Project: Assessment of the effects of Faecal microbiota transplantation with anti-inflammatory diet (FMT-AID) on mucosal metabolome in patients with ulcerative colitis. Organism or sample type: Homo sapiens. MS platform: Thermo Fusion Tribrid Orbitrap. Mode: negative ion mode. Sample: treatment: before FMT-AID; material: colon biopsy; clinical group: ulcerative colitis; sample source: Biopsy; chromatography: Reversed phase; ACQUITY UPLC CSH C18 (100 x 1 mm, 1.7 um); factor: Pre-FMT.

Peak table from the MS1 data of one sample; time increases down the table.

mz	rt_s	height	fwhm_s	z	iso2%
749.3829	311	3.6e4	7	-	-
164.0351	311	2.8e4	19	-	-
371.1939	311	2.8e4	9	-	-
153.8684	311	2.4e4	40	-	-
402.1286	311	1.9e4	23	-	-
277.8768	311	1.6e4	47	-	-
413.2047	311	1.6e4	9	-	-
513.1958	312	5.4e4	14	-	-
779.3594	312	5.0e4	7	1	-
369.1064	312	3.7e4	7	-	-
449.5886	312	3.5e4	24	-	-
318.1672	312	3.3e4	10	-	-
498.2686	312	3.0e4	7	-	-
424.2206	312	2.1e4	7	-	-
351.1524	312	1.9e4	10	-	-
288.1567	314	1.8e5	14	1	-
415.2315	314	9.4e4	9	-	-
251.1038	314	9.4e4	12	-	-
406.1625	314	6.1e4	9	-	-
724.4011	314	3.5e4	7	-	-
241.8921	314	2.0e4	165	-	-
378.1678	314	1.9e4	7	-	-
253.1195	316	6.3e4	7	-	-
332.1466	316	4.8e4	9	-	-
278.1148	316	3.6e4	12	-	-
640.1032	316	3.4e4	30	-	-
189.0767	316	2.7e4	12	-	-
392.1579	316	1.8e4	9	-	-
696.3150	316	1.8e4	7	-	-
583.2743	318	9.2e4	10	1	-
214.0486	318	6.5e4	212	-	-
485.3100	318	4.8e4	10	-	-
617.7644	318	2.9e4	7	-	-
197.0584	318	2.6e4	71	-	-
414.2000	319	1.3e5	5	-	-
744.4276	319	1.3e5	9	1	-
337.0446	319	8.6e4	66	1	-
159.9390	319	5.1e4	106	-	-
373.1733	319	4.9e4	14	-	-
197.8078	319	4.7e4	16	-	-
255.8222	319	4.6e4	26	-	-
315.1678	319	4.0e4	21	-	-
607.0792	319	3.9e4	194	-	-
619.2489	319	2.4e4	7	-	-
496.3259	319	2.3e4	7	-	-
298.1775	319	2.0e4	7	-	-
214.0721	319	2.0e4	9	-	-
267.8481	319	1.8e4	45	-	-
217.8655	319	1.7e4	49	-	-
289.0808	321	3.6e4	12	-	-
231.9503	321	3.4e4	7	-	-
614.2858	321	2.7e4	7	-	-
395.1576	321	2.7e4	12	-	-
460.2057	321	2.5e4	10	-	-
325.8623	321	2.1e4	50	-	-
352.8541	321	2.0e4	158	-	-
439.2204	323	5.7e4	10	-	-
217.0152	323	3.6e4	7	-	-
202.0333	324	1.4e5	9	-	-
176.0386	324	1.1e5	14	-	-
261.9784	324	8.6e4	7	-	-
316.1517	324	8.5e4	23	-	-
175.0143	324	7.3e4	7	-	-
403.1840	324	5.2e4	16	-	-
216.9807	324	4.9e4	7	-	-
247.0138	324	4.0e4	7	-	-
253.0308	324	3.8e4	7	-	-
143.0520	324	3.3e4	7	-	-
200.9784	324	3.1e4	7	-	-
359.1940	324	2.5e4	16	-	-
229.1558	326	1.2e5	10	1	-
547.2378	326	4.5e4	9	-	-
245.1145	326	3.8e4	10	-	-
673.0802	326	3.7e4	83	-	-
412.2208	326	2.0e4	28	-	-
490.2162	326	1.8e4	10	-	-
429.1551	328	1.6e5	9	-	-
261.0415	328	9.1e4	9	-	-
235.1090	328	6.1e4	12	-	-
461.9988	328	3.8e4	7	-	-
329.0290	328	3.8e4	10	-	-
612.3487	328	3.6e4	9	-	-
670.3069	328	3.5e4	9	-	-
443.9936	328	3.5e4	7	-	-
426.1534	328	3.5e4	7	-	-
254.0706	328	2.9e4	35	-	-
401.0287	328	2.4e4	7	-	-
293.0523	328	2.3e4	7	-	-
238.9129	328	1.8e4	85	-	-
339.0578	330	2.2e5	9	1	-
407.1731	330	1.5e5	7	-	-
394.0110	330	1.1e5	9	-	-
348.0055	330	1.1e5	9	-	-
333.0411	330	1.0e5	9	-	-
346.1624	330	1.0e5	21	1	-
393.1786	330	9.2e4	9	1	-
349.0136	330	8.5e4	10	-	-
351.0137	330	4.7e4	9	-	-
450.0888	330	4.6e4	14	-	-
287.0443	330	4.2e4	10	-	-
